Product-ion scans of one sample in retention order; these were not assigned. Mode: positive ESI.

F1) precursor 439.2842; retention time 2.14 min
70.0637 (16), 86.1034 (18), 109.0724 (8), 110.0665 (10), 126.0626 (8), 130.0512 (15), 141.1073 (8), 155.1128 (8), 167.1473 (10), 168.0661 (8), 174.0936 (8), 181.0950 (22), 183.1494 (100), 211.1403 (37), 212.1147 (12), 213.0974 (11), 229.1508 (87), 231.1191 (8), 246.0731 (11), 284.0834 (10), 301.1738 (12), 326.2025 (91), 327.1241 (8), 327.2095 (23), 328.2375 (9), 329.1447 (8), 393.1490 (8), 437.2586 (10)

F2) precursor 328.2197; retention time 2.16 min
70.0660 (6), 72.0863 (4), 86.0944 (10), 98.0622 (4), 116.0708 (11), 120.0809 (4), 136.0799 (2), 147.1135 (3), 159.0350 (2), 165.1407 (4), 166.0394 (3), 169.1342 (12), 181.0925 (3), 183.1516 (17), 185.1031 (3), 209.1054 (2), 211.1376 (5), 213.1140 (6), 215.1383 (100), 216.1402 (9), 222.0145 (4), 229.1533 (21), 230.1583 (3), 271.1275 (2), 276.1744 (4), 290.0446 (2), 300.1067 (3), 301.0903 (2)

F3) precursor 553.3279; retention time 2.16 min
86.0961 (3), 130.0474 (1), 147.0751 (9), 169.1328 (2), 183.1496 (11), 184.1510 (5), 197.1274 (2), 211.1448 (18), 212.1357 (2), 213.1148 (1), 227.1031 (3), 228.1104 (1), 229.1515 (3), 230.1536 (1), 244.1297 (100), 245.1279 (9), 292.2056 (2), 310.2125 (3), 311.1991 (1), 327.1586 (1), 343.1996 (1), 440.2497 (3), 441.2487 (2), 553.3331 (2)

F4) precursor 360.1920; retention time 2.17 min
70.0659 (7), 103.0536 (6), 104.0524 (13), 147.1058 (6), 151.0749 (6), 170.0787 (7), 171.0707 (6), 173.1026 (6), 180.0304 (10), 181.0715 (11), 182.0975 (7), 197.1297 (14), 198.1243 (6), 199.0675 (6), 201.1262 (8), 223.1366 (6), 227.1055 (6), 229.1539 (100), 230.1559 (14), 240.1498 (7), 248.1070 (8), 260.0546 (7), 263.1351 (8), 270.0894 (11), 287.0454 (6), 327.2163 (7), 343.1635 (7), 352.0691 (6)

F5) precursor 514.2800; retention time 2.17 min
155.0793 (48), 159.0734 (14), 169.1302 (20), 183.1484 (14), 184.1504 (15), 187.0708 (19), 197.1288 (33), 215.1390 (8), 229.1544 (22), 239.0842 (8), 243.1354 (19), 244.1353 (12), 254.1540 (11), 256.1290 (23), 262.1352 (8), 284.1241 (100), 285.1318 (9), 300.1525 (7), 302.1308 (20), 318.1640 (17), 342.2097 (10), 355.2010 (14), 369.2098 (17), 383.1970 (16), 415.2207 (71), 416.2225 (15), 417.2219 (9), 514.2805 (8)

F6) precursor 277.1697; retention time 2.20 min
70.0649 (46), 84.0450 (25), 86.0946 (20), 98.0558 (8), 100.0749 (9), 101.0703 (6), 120.0822 (10), 122.0868 (6), 126.0554 (6), 130.0492 (13), 134.0945 (7), 137.0723 (12), 147.0748 (15), 150.0425 (6), 151.1156 (6), 165.1327 (9), 169.1323 (39), 170.1398 (20), 183.1470 (100), 194.1101 (10), 197.1207 (20), 198.1287 (8), 211.1432 (83), 212.1411 (9), 227.1012 (16), 244.1299 (10), 247.1841 (6), 259.0995 (6)

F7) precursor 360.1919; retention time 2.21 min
70.0637 (6), 77.9622 (6), 86.0949 (19), 88.0380 (7), 123.9815 (7), 138.1323 (6), 146.1256 (5), 149.0837 (9), 155.1158 (8), 167.0842 (6), 173.0941 (5), 174.0431 (6), 181.1115 (7), 183.1474 (14), 197.1297 (7), 201.1153 (12), 209.0553 (7), 211.1489 (6), 212.0984 (5), 217.1392 (10), 229.1536 (100), 230.1544 (20), 244.1271 (5), 247.1158 (9), 248.1126 (7), 263.1392 (10), 295.1761 (6), 302.7738 (5)

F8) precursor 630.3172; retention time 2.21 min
147.0778 (17), 186.1244 (5), 197.1295 (4), 211.1483 (10), 213.1301 (8), 218.1188 (4), 222.1219 (10), 227.1055 (9), 229.1602 (8), 240.1241 (6), 244.1290 (100), 245.1383 (15), 263.1371 (8), 266.1295 (4), 301.1566 (5), 310.1046 (5), 314.1763 (9), 329.1793 (10), 338.1913 (4), 345.3085 (5), 369.2003 (5), 382.1803 (6), 387.1978 (21), 391.1920 (7), 415.2175 (4), 535.6797 (4), 605.0170 (5), 630.3188 (15)

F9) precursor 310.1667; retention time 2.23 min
70.0644 (22), 84.0807 (17), 104.0539 (14), 109.0721 (2), 120.0818 (24), 121.0836 (7), 129.1035 (5), 130.0860 (19), 141.0767 (3), 147.1117 (46), 148.1122 (4), 153.1000 (4), 181.0912 (3), 199.1192 (3), 201.1064 (4), 209.1278 (13), 217.1340 (42), 218.1362 (7), 226.1539 (18), 227.1347 (11), 229.0978 (3), 244.1643 (100), 245.1637 (13), 246.1396 (5), 263.1394 (4), 269.1678 (4), 297.3079 (3), 300.1697 (18)

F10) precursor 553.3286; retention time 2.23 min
70.0641 (2), 72.0812 (1), 86.0952 (1), 130.0512 (1), 147.0753 (15), 148.0785 (1), 169.1309 (3), 183.1479 (12), 184.1504 (1), 197.1259 (2), 211.1429 (24), 226.1140 (1), 227.1031 (4), 228.1090 (1), 229.1533 (4), 244.1292 (100), 245.1307 (14), 246.1313 (2), 292.2047 (2), 308.1901 (1), 310.2150 (2), 325.1816 (1), 343.1982 (3), 440.2422 (3), 441.2499 (1), 553.3357 (2)

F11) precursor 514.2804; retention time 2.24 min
70.0643 (17), 155.0815 (37), 156.0825 (15), 159.0792 (19), 169.1339 (47), 183.1449 (13), 187.0733 (16), 197.1275 (33), 198.1279 (13), 227.1282 (10), 229.1512 (29), 230.1223 (11), 241.1219 (10), 243.1349 (48), 244.1186 (12), 246.1125 (11), 256.1242 (15), 261.1338 (22), 266.1162 (12), 284.1227 (100), 285.1197 (10), 300.1671 (10), 302.1381 (13), 306.3328 (11), 318.1629 (10), 397.2116 (17), 398.2113 (13), 415.2161 (90)

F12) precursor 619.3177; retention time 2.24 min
104.0467 (10), 120.0794 (11), 129.0964 (7), 130.0821 (7), 147.1110 (12), 181.0972 (8), 201.1046 (32), 213.1297 (7), 217.1292 (12), 221.0464 (8), 226.1602 (11), 229.1085 (12), 230.1077 (9), 244.1643 (100), 245.1607 (19), 258.1560 (8), 266.1176 (9), 330.1624 (9), 357.1818 (9), 361.2046 (7), 365.2344 (7), 376.1668 (35), 377.1669 (8), 391.2347 (16), 416.2267 (7), 421.0391 (7), 488.2832 (14), 619.3209 (21)

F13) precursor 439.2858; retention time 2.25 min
70.0657 (39), 86.0942 (24), 98.0620 (23), 110.0684 (10), 127.0878 (10), 138.0347 (9), 157.1114 (8), 181.0664 (8), 183.1491 (97), 185.0901 (9), 186.1187 (8), 196.1193 (11), 210.0951 (9), 211.1414 (86), 212.1444 (20), 213.1184 (16), 216.1272 (11), 217.0747 (11), 220.0808 (9), 227.1592 (9), 228.0859 (11), 229.1547 (100), 230.1556 (13), 231.1671 (7), 266.0501 (8), 326.2094 (48), 327.1989 (9), 437.2327 (11)

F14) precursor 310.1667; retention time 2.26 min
70.0644 (26), 71.0701 (3), 84.0808 (16), 85.0823 (3), 97.0799 (4), 103.0520 (4), 104.0523 (9), 111.0515 (3), 120.0773 (17), 129.1005 (9), 130.0850 (19), 147.1116 (32), 148.1104 (3), 153.0948 (5), 154.0664 (3), 158.0927 (3), 181.0955 (7), 201.0958 (3), 201.9736 (4), 209.1259 (6), 217.1333 (30), 218.0363 (3), 218.1357 (3), 226.1547 (20), 244.1657 (100), 245.1644 (12), 287.1206 (4), 300.1718 (11)

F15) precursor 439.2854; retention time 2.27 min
70.0661 (11), 74.0615 (5), 86.0931 (5), 116.0709 (16), 120.0807 (5), 126.0561 (9), 165.1452 (5), 183.1492 (64), 184.1414 (8), 195.1047 (5), 199.0672 (5), 211.1435 (80), 212.1541 (11), 213.1226 (53), 229.1548 (100), 244.1666 (7), 245.1137 (8), 246.1727 (5), 258.0947 (5), 277.1002 (5), 291.1090 (6), 309.0835 (5), 324.2294 (8), 326.2070 (48), 327.2216 (9), 357.6761 (5), 428.2636 (6), 437.2397 (38)

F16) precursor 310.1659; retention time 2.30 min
70.0635 (33), 84.0821 (9), 85.0672 (8), 103.0470 (9), 104.0523 (14), 110.0730 (7), 112.0748 (7), 115.0498 (8), 116.0158 (9), 120.0794 (33), 130.0864 (18), 136.0128 (7), 147.1154 (38), 165.0715 (8), 176.1092 (9), 203.0712 (6), 211.1431 (7), 212.0796 (7), 217.1345 (23), 218.1280 (10), 226.1504 (15), 227.1230 (12), 244.1623 (100), 245.1669 (10), 251.0673 (7), 261.0215 (7), 300.1685 (12), 301.1735 (11)

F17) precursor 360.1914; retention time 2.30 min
70.0654 (9), 104.0514 (10), 106.0448 (2), 111.0717 (2), 120.0738 (3), 167.0758 (2), 167.1582 (3), 181.1051 (4), 182.0908 (3), 183.1472 (13), 201.1142 (2), 202.1141 (2), 217.1335 (5), 229.1520 (100), 230.1559 (15), 231.1611 (4), 244.1368 (2), 247.1839 (3), 263.1360 (5), 266.1231 (3), 269.1472 (3), 283.0955 (2), 294.1841 (5), 312.1789 (3), 313.1573 (2), 335.1501 (2), 336.1661 (2), 342.2000 (2)

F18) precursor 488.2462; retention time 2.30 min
70.0690 (13), 84.0825 (7), 120.0807 (50), 141.0692 (8), 147.0756 (13), 151.1217 (7), 167.0835 (7), 195.1121 (9), 205.0471 (7), 211.1416 (28), 215.0978 (7), 217.1305 (46), 218.1295 (18), 227.0989 (20), 229.1485 (7), 233.1261 (13), 244.1286 (100), 245.1247 (31), 246.1277 (8), 261.1224 (7), 262.1245 (6), 279.1379 (6), 320.1291 (8), 326.1405 (6), 341.1833 (54), 342.1878 (17), 374.1972 (8), 376.1942 (11)

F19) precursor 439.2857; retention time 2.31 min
70.0636 (16), 84.0416 (7), 86.0966 (8), 98.0557 (7), 116.0708 (8), 123.1029 (7), 126.0553 (14), 166.1378 (5), 167.0840 (6), 183.1467 (100), 184.1454 (8), 195.1096 (10), 211.1437 (68), 213.1193 (11), 218.7592 (5), 222.1568 (6), 223.1649 (5), 229.1521 (68), 230.1542 (7), 231.0510 (5), 235.9306 (5), 241.0987 (5), 279.0560 (5), 297.2422 (6), 324.2249 (6), 326.2071 (60), 327.2082 (7), 437.2344 (9)

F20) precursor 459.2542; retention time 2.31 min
115.0842 (14), 132.1049 (8), 147.0747 (8), 157.0556 (8), 169.1311 (35), 197.1273 (46), 198.1246 (25), 216.1461 (9), 226.1201 (80), 227.1094 (7), 229.1515 (11), 242.1470 (25), 243.1333 (37), 245.1309 (9), 246.1301 (9), 247.0436 (10), 260.1599 (16), 263.1377 (100), 265.1155 (8), 277.8010 (7), 315.2212 (8), 339.2019 (8), 340.1850 (22), 342.1882 (8), 357.2075 (39), 358.2204 (16), 360.1909 (77), 361.1983 (15)

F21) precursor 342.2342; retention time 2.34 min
83.0629 (10), 84.0416 (9), 86.0940 (32), 111.0784 (9), 116.0678 (9), 138.0873 (6), 140.1396 (6), 153.1028 (10), 169.1005 (7), 184.0638 (8), 185.0872 (11), 189.0435 (6), 203.1076 (10), 209.0921 (14), 217.1313 (11), 221.0941 (7), 229.1564 (100), 230.1581 (11), 231.0124 (7), 240.0904 (6), 260.0853 (8), 260.1984 (8), 265.0326 (7), 269.0532 (7), 280.1753 (10), 289.1225 (6), 327.1008 (7), 331.1562 (9)

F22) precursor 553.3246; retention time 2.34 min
70.0673 (10), 86.0932 (10), 147.0799 (9), 169.1355 (8), 173.1276 (6), 183.1462 (27), 184.1043 (18), 195.0786 (15), 211.1440 (26), 212.1057 (36), 227.1018 (7), 227.1751 (8), 229.1523 (100), 230.1141 (54), 239.1307 (11), 244.1300 (55), 245.1144 (12), 307.1836 (8), 308.1595 (6), 309.1387 (12), 325.1846 (21), 326.1850 (6), 328.2084 (6), 342.2066 (6), 343.1956 (18), 353.6853 (6), 440.2505 (21), 441.2546 (7)

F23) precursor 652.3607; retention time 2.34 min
70.0637 (6), 183.1482 (6), 208.1027 (12), 211.1432 (12), 213.1206 (9), 214.1268 (6), 217.1172 (49), 226.1142 (7), 244.1251 (14), 276.1725 (14), 294.1733 (10), 296.1533 (9), 311.1154 (6), 314.1712 (100), 315.1754 (23), 321.1842 (16), 322.1814 (21), 339.1943 (12), 340.2046 (9), 397.1907 (7), 419.2236 (6), 457.7484 (6), 469.6760 (7), 483.8860 (7), 500.2020 (7), 634.3726 (18), 635.3399 (8), 652.3651 (12)

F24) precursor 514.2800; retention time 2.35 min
86.0991 (6), 102.0595 (7), 112.0884 (7), 120.0808 (7), 132.8352 (7), 155.0809 (21), 159.0759 (15), 183.1482 (11), 186.0755 (7), 187.0663 (10), 195.0815 (9), 213.1299 (11), 227.0958 (7), 229.1544 (100), 230.1569 (6), 241.1124 (8), 243.1320 (13), 259.0891 (6), 269.1159 (7), 284.1259 (22), 285.1262 (12), 296.1993 (8), 306.1324 (8), 369.1957 (7), 397.2034 (8), 408.4097 (6), 415.2157 (11), 440.2158 (9)

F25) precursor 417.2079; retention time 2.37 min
70.0630 (8), 71.0702 (3), 116.0715 (5), 120.0822 (10), 127.0872 (49), 155.0815 (100), 156.0748 (4), 173.0941 (3), 193.0698 (3), 194.0630 (4), 211.1433 (5), 217.1283 (6), 224.0993 (3), 228.1152 (3), 232.1182 (3), 244.1569 (3), 245.1430 (3), 247.1139 (5), 261.1247 (3), 263.1389 (5), 264.1306 (3), 265.1260 (3), 267.0392 (3), 271.7470 (3), 274.1557 (9), 302.1610 (4), 328.1624 (3), 392.1131 (3)

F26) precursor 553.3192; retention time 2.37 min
70.0630 (5), 98.0621 (6), 147.0723 (8), 167.0800 (11), 183.1467 (19), 195.0766 (6), 211.1425 (26), 212.1042 (47), 213.0918 (9), 214.0845 (8), 229.1543 (100), 230.1149 (81), 231.1093 (11), 238.1262 (5), 244.1272 (47), 264.1421 (15), 267.1319 (10), 293.1326 (5), 308.1583 (7), 309.1493 (12), 325.1862 (22), 326.1966 (12), 327.2022 (7), 343.1987 (15), 344.1948 (9), 422.2479 (9), 440.2495 (29), 441.2551 (7)

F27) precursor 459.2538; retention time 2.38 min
85.0849 (7), 98.0609 (8), 126.0554 (7), 132.1017 (9), 163.0795 (6), 169.1303 (46), 170.1299 (15), 181.1096 (7), 197.1264 (29), 198.1290 (13), 199.1103 (12), 201.1290 (9), 205.0984 (8), 226.1182 (13), 229.1563 (19), 240.1299 (7), 242.1392 (15), 243.1324 (8), 244.1217 (6), 246.1229 (12), 247.1122 (8), 263.1382 (100), 264.1420 (15), 306.1308 (6), 340.1841 (7), 357.2136 (22), 360.1901 (77), 361.1996 (18)

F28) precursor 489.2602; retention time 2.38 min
70.0658 (26), 86.0956 (13), 98.0602 (9), 116.0684 (13), 136.0760 (56), 166.0861 (13), 183.1490 (73), 211.1429 (100), 212.1459 (9), 217.1319 (22), 218.1375 (14), 227.1151 (8), 229.1535 (13), 233.1255 (98), 234.1284 (18), 244.1331 (12), 245.1284 (16), 261.1210 (61), 263.1432 (31), 279.1377 (41), 280.1327 (8), 306.0768 (8), 341.1863 (37), 343.1088 (9), 366.6528 (8), 370.8143 (9), 375.2021 (11), 376.1756 (26)

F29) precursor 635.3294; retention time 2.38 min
120.0739 (6), 181.0973 (9), 183.1483 (7), 195.0848 (5), 196.0611 (6), 209.0921 (9), 211.1426 (11), 212.1035 (5), 217.1208 (14), 218.1093 (5), 229.1516 (16), 230.1090 (5), 245.1292 (7), 246.1329 (5), 268.1679 (6), 277.0745 (5), 296.1701 (6), 297.1546 (5), 314.1696 (100), 315.1752 (13), 325.1509 (5), 341.1801 (12), 360.1934 (7), 419.2288 (6), 427.2528 (8), 476.7060 (5), 530.7635 (5), 611.7774 (5)

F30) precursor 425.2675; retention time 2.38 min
71.0686 (5), 72.0785 (6), 86.0955 (9), 98.0601 (7), 116.0688 (20), 147.1072 (5), 168.1156 (6), 169.1329 (72), 171.1373 (5), 183.1468 (83), 184.1275 (5), 197.1276 (66), 203.0986 (5), 211.1426 (100), 212.1476 (17), 213.1579 (5), 215.1307 (5), 216.1369 (6), 226.1588 (5), 229.1561 (7), 260.1368 (7), 285.1478 (6), 289.0054 (5), 292.1979 (5), 310.2093 (8), 312.1849 (11), 367.6909 (5), 423.1985 (13)

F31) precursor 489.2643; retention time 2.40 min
70.0649 (8), 102.0531 (3), 116.0702 (24), 126.0552 (5), 136.0759 (28), 137.0812 (4), 183.1475 (82), 184.1517 (5), 201.1274 (7), 211.1436 (84), 212.1477 (4), 213.1486 (5), 227.1086 (4), 229.1510 (5), 233.1264 (100), 234.1284 (10), 245.1224 (5), 259.1097 (3), 261.1233 (66), 262.1273 (11), 263.1377 (17), 279.1330 (29), 280.1393 (8), 341.1826 (5), 359.6562 (3), 374.2039 (6), 376.1880 (22), 377.1926 (3)

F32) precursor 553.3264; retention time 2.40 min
86.0978 (3), 98.0602 (3), 167.0802 (6), 183.1490 (13), 184.1083 (6), 195.0737 (5), 211.1396 (10), 212.1035 (34), 213.1043 (5), 229.1535 (100), 230.1514 (13), 239.1372 (7), 244.1258 (11), 264.1334 (6), 267.1317 (5), 307.1729 (3), 308.1641 (4), 309.1446 (18), 310.1534 (3), 325.1871 (27), 326.1843 (7), 343.1963 (7), 344.1952 (4), 423.2182 (5), 440.2545 (15), 441.2497 (5), 537.3150 (3), 553.3325 (8)

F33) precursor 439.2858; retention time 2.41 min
70.0659 (4), 86.0951 (18), 98.0593 (7), 116.0707 (19), 117.0618 (4), 126.0554 (9), 144.0526 (4), 145.0795 (4), 167.1457 (4), 168.1156 (4), 183.1487 (100), 184.1519 (20), 195.1102 (9), 211.1429 (98), 213.1233 (6), 225.1501 (5), 229.1525 (98), 229.2429 (4), 230.1556 (10), 280.1754 (4), 296.0787 (5), 311.2279 (4), 324.2261 (9), 325.2245 (4), 326.2066 (87), 327.2150 (11), 377.9800 (4), 417.1512 (4)

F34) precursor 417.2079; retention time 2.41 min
70.0690 (20), 86.0932 (5), 116.0712 (5), 120.0808 (17), 127.0872 (50), 128.0824 (4), 132.0724 (4), 141.0996 (6), 147.1057 (5), 149.0231 (6), 155.0808 (100), 178.0942 (5), 190.0615 (5), 191.0822 (4), 201.1187 (5), 202.1097 (11), 215.1447 (5), 216.1200 (5), 217.1314 (8), 230.1026 (11), 245.1496 (5), 246.0729 (5), 247.0838 (6), 256.1075 (5), 263.1455 (6), 319.0923 (5), 328.1277 (6), 339.2730 (5)

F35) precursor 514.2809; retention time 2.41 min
70.0637 (9), 72.0785 (8), 103.0600 (8), 130.0729 (8), 141.0618 (16), 154.0666 (7), 155.0806 (16), 167.0841 (13), 169.0591 (10), 171.1207 (9), 183.1483 (16), 187.0684 (8), 193.1407 (8), 199.1034 (8), 214.1246 (13), 215.1354 (8), 229.1515 (100), 230.1585 (45), 231.1481 (7), 263.1331 (9), 284.1255 (13), 286.1389 (13), 294.0531 (13), 322.1396 (8), 379.1830 (8), 415.2192 (8), 435.6961 (9), 440.2256 (7)

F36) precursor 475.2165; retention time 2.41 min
70.0637 (9), 114.0335 (5), 116.0708 (5), 126.0768 (7), 129.1006 (6), 157.0957 (4), 159.0905 (9), 171.0732 (27), 172.0785 (5), 183.1475 (13), 197.1296 (6), 212.1018 (5), 219.0879 (15), 228.1344 (4), 229.1528 (100), 230.1614 (24), 231.1675 (7), 247.0992 (5), 300.9906 (7), 307.1817 (5), 309.1399 (5), 315.1309 (6), 359.1728 (5), 376.1852 (5), 387.0429 (5), 387.1934 (5), 470.6713 (5), 472.1916 (5)

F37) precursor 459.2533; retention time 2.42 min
70.0645 (12), 72.0839 (4), 98.0574 (5), 116.0639 (4), 126.0545 (5), 169.1327 (32), 170.1332 (8), 180.0560 (4), 195.1112 (11), 197.1293 (40), 205.0928 (4), 205.1933 (5), 212.0983 (3), 213.0898 (4), 229.1511 (6), 242.1591 (4), 263.1377 (100), 264.1431 (26), 265.1532 (3), 288.1804 (4), 307.1817 (4), 308.1992 (3), 315.1309 (4), 318.1987 (3), 348.2007 (6), 360.1925 (55), 361.1959 (22), 364.2195 (7)

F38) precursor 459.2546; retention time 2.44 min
70.0655 (7), 72.0816 (2), 98.0568 (4), 126.0572 (2), 157.1036 (2), 169.1325 (36), 170.1355 (2), 177.1088 (2), 195.1089 (2), 196.1106 (2), 197.1270 (13), 198.1293 (3), 213.1100 (3), 217.1103 (2), 229.1599 (4), 243.1333 (2), 246.1328 (2), 263.1382 (100), 264.1424 (14), 265.1453 (4), 276.8033 (2), 314.6670 (2), 348.1812 (4), 360.1900 (81), 361.1957 (10), 362.1891 (2), 364.2278 (2), 424.1714 (2)

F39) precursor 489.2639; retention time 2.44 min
72.0839 (6), 116.0728 (11), 120.0801 (8), 136.0722 (46), 166.0865 (7), 183.1492 (31), 197.0937 (8), 198.1331 (5), 199.1072 (7), 211.1458 (32), 212.1358 (7), 217.1313 (15), 229.1266 (17), 233.1269 (100), 234.1311 (22), 245.1234 (24), 261.1249 (42), 262.1207 (6), 263.1398 (22), 279.1333 (24), 321.1497 (5), 341.1785 (5), 361.1929 (7), 374.1965 (16), 376.1873 (8), 401.4449 (6), 420.1899 (6), 450.1432 (5)

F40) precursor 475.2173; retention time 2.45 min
70.0694 (14), 127.0520 (8), 129.1006 (7), 155.0730 (7), 171.0743 (16), 172.0892 (7), 174.0514 (8), 179.0908 (6), 197.1347 (6), 209.1013 (6), 213.0796 (7), 214.0522 (6), 217.1313 (8), 219.0819 (15), 220.0811 (7), 229.1518 (100), 230.1585 (11), 235.1384 (7), 245.1179 (7), 260.0918 (6), 261.1286 (7), 279.0881 (7), 282.1205 (9), 303.1912 (7), 315.1308 (7), 337.1252 (9), 360.1639 (8), 461.5611 (10)

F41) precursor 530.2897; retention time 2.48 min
120.0795 (18), 127.0891 (41), 155.0834 (30), 168.1156 (10), 170.1050 (6), 197.1161 (6), 207.0694 (6), 211.1378 (6), 217.1328 (12), 229.1525 (100), 230.1555 (24), 242.1095 (7), 245.1196 (13), 277.1078 (6), 280.1434 (7), 286.1678 (20), 287.0886 (7), 302.1490 (8), 308.2776 (9), 343.1561 (8), 348.0976 (7), 354.2011 (6), 368.2045 (6), 383.2268 (25), 386.2033 (7), 394.1353 (7), 417.2102 (6), 476.5113 (8)

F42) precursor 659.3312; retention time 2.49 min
141.1014 (25), 169.0977 (17), 170.0883 (10), 183.1483 (11), 199.1049 (40), 201.1142 (10), 212.1007 (12), 217.1220 (10), 227.1020 (56), 228.1005 (17), 229.1172 (25), 245.1148 (21), 247.1265 (19), 261.1144 (9), 280.1328 (9), 298.1505 (21), 316.1712 (17), 326.1803 (11), 344.1783 (100), 345.1855 (22), 373.1994 (8), 374.1605 (12), 556.2802 (14), 557.2847 (10), 595.3199 (9), 614.2868 (9), 657.3270 (39), 659.3369 (17)

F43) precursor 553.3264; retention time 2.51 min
70.0672 (6), 86.0953 (8), 87.0540 (5), 147.0792 (9), 183.1464 (24), 184.1072 (11), 195.0768 (9), 211.1449 (23), 212.0975 (21), 227.0996 (7), 229.1539 (100), 230.1540 (7), 233.1295 (6), 239.1363 (9), 244.1282 (12), 256.0920 (6), 267.1262 (7), 297.1878 (6), 309.1483 (13), 325.1886 (13), 326.1984 (27), 327.1957 (7), 339.2121 (6), 343.2015 (14), 360.1039 (6), 386.1284 (6), 440.2491 (9), 553.3259 (9)

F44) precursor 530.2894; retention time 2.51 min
70.0637 (4), 120.0809 (4), 127.0870 (17), 139.0930 (4), 155.0800 (42), 168.0827 (3), 183.1512 (5), 196.0038 (3), 208.0613 (4), 211.1435 (4), 212.0985 (4), 213.1231 (5), 217.1284 (7), 219.0802 (3), 229.1542 (100), 230.1572 (13), 231.1646 (6), 245.1265 (6), 256.1328 (4), 284.1395 (5), 286.1729 (9), 291.0879 (4), 302.1545 (7), 337.2193 (6), 364.1674 (3), 383.2204 (6), 394.2115 (5), 417.1766 (4)

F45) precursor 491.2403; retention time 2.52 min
70.0656 (5), 91.0536 (6), 120.0794 (30), 136.0751 (6), 154.0757 (16), 172.1145 (8), 199.1046 (14), 201.1170 (7), 205.1022 (5), 211.1404 (13), 212.1474 (6), 217.1331 (40), 227.0993 (23), 229.1204 (10), 231.0902 (6), 233.1261 (10), 235.1328 (8), 244.1301 (6), 245.1270 (100), 246.1348 (16), 261.1253 (12), 263.1432 (19), 279.1277 (6), 344.1833 (16), 345.1902 (7), 374.1703 (5), 462.2193 (6), 477.2354 (5)

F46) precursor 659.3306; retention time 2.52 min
120.0794 (10), 141.1036 (24), 169.0933 (9), 183.1344 (8), 199.1056 (14), 200.1122 (10), 207.0787 (10), 217.1326 (23), 226.1173 (9), 227.1028 (61), 228.1058 (11), 229.1146 (15), 245.1143 (20), 247.1202 (13), 270.1271 (8), 273.1064 (11), 298.1560 (12), 316.1695 (10), 326.1703 (13), 332.1700 (9), 344.1838 (100), 345.1900 (29), 359.1774 (9), 421.2364 (9), 468.6549 (10), 491.2511 (11), 657.3222 (24), 659.3387 (17)

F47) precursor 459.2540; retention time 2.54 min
70.0665 (8), 71.0702 (3), 74.9639 (2), 98.0575 (5), 110.0619 (5), 120.0758 (3), 126.0558 (6), 127.0536 (5), 150.0503 (3), 169.1318 (37), 170.1286 (5), 195.1108 (14), 197.1254 (17), 215.1091 (3), 217.1355 (3), 229.1657 (4), 244.1424 (3), 245.1339 (4), 251.1325 (3), 263.1379 (100), 264.1409 (18), 312.0718 (2), 318.2161 (3), 348.1946 (8), 360.1911 (97), 361.1917 (17), 364.2249 (6), 432.2437 (3)

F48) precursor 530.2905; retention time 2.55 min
116.0845 (5), 120.0808 (8), 127.0872 (39), 128.0887 (6), 155.0809 (53), 156.0788 (6), 183.1483 (6), 188.0719 (6), 215.1354 (5), 217.1316 (11), 229.1529 (100), 230.1553 (17), 245.1293 (10), 252.1420 (5), 256.1400 (6), 270.1417 (4), 274.1488 (5), 284.1320 (13), 286.1782 (25), 291.0984 (5), 302.1394 (6), 353.1940 (5), 383.2224 (19), 393.2119 (4), 412.6588 (5), 484.3068 (6), 509.1516 (5), 530.2957 (5)

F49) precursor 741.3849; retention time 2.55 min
70.0637 (12), 155.0812 (80), 183.1490 (50), 188.1482 (17), 217.1348 (26), 230.1134 (100), 240.1673 (21), 244.1260 (21), 245.1246 (17), 252.1349 (20), 263.1335 (20), 269.1509 (18), 285.1957 (17), 302.1533 (25), 337.2260 (41), 338.2191 (31), 365.2172 (19), 366.2205 (24), 371.2060 (19), 399.2129 (14), 461.2658 (13), 469.2480 (13), 471.7643 (13), 484.2951 (32), 512.2889 (79), 513.2794 (15), 594.3198 (22), 595.3237 (14)

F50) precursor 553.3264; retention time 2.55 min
126.0553 (4), 167.0840 (7), 170.0587 (4), 179.0823 (3), 183.1479 (5), 196.0612 (5), 200.1387 (10), 211.1472 (10), 212.1017 (14), 223.0794 (3), 227.1438 (5), 229.1531 (100), 230.1513 (9), 239.1210 (4), 244.1325 (15), 245.1273 (3), 249.1320 (3), 308.1670 (4), 310.1381 (4), 324.2271 (4), 325.1985 (5), 326.2020 (52), 327.2138 (8), 344.1785 (9), 428.1981 (4), 439.1939 (4), 440.2646 (8), 449.2647 (5)

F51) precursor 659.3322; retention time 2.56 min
120.0808 (7), 141.1085 (6), 169.0948 (23), 183.1115 (5), 187.1029 (5), 199.1075 (16), 211.1450 (5), 217.1279 (9), 226.1938 (5), 227.1012 (29), 229.1233 (10), 230.1593 (7), 245.1170 (20), 273.1884 (5), 274.1374 (5), 305.1852 (5), 316.1618 (9), 327.1815 (6), 333.8796 (5), 344.1807 (100), 345.1873 (10), 419.1714 (5), 491.2478 (15), 556.2796 (6), 596.3248 (5), 639.3238 (5), 657.3131 (15), 659.3355 (5)

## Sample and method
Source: Pseudomonas aeruginosa
Acquired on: microTOF LC
Genotype: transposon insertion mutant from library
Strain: PA14
Extract: ethyl acetate/methanol
Title: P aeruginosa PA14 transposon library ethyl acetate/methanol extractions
